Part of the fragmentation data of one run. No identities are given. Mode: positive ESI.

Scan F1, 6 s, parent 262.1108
strong (>30%): 239.095 91.058 73.047
medium (5-30%): 221.085

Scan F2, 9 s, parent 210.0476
strong (>30%): 210.048 56.759 103.693 81.832

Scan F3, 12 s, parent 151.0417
strong (>30%): 151.042 95.086 100.936 81.070 91.058 109.101 73.047 93.037
medium (5-30%): 93.054 105.070 137.999

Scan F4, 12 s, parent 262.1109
strong (>30%): 239.095 91.058 73.047
medium (5-30%): 221.084
weak (<5%): 153.113

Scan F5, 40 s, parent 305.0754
strong (>30%): 177.017 159.006 175.001 229.012 218.044 176.033 220.023 201.017 305.075
medium (5-30%): 202.996 132.991 190.997 173.022 156.991

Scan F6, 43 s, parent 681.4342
strong (>30%): 74.097 243.174
medium (5-30%): 216.806

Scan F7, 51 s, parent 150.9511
strong (>30%): 91.058 61.011 73.047
medium (5-30%): 120.941 150.951 138.951 72.938 135.928 90.948 114.074 128.020 70.959 102.930 117.917

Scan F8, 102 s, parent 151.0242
strong (>30%): 128.019 100.025 151.025 146.030 118.035
medium (5-30%): 86.993 68.983 110.009 133.105 73.047 123.081 117.967 95.085 117.099

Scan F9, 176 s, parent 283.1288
strong (>30%): 150.055 268.979
medium (5-30%): 89.060 138.880 64.075 135.032 56.968 163.866

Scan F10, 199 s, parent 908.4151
strong (>30%): 318.131
medium (5-30%): 216.854 274.142 208.058 336.142 359.156 303.347 303.309

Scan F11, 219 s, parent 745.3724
strong (>30%): 355.201
medium (5-30%): 144.081 212.128

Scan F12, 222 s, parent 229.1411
strong (>30%): 229.141
medium (5-30%): 89.062 195.033
weak (<5%): 57.044

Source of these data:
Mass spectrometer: Q Exactive HF
Preparation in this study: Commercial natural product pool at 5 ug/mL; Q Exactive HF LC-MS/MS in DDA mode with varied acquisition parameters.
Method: DDA, AGC target 1E5
Dose: 5 ug/mL
Material: commercial natural products pool
Study: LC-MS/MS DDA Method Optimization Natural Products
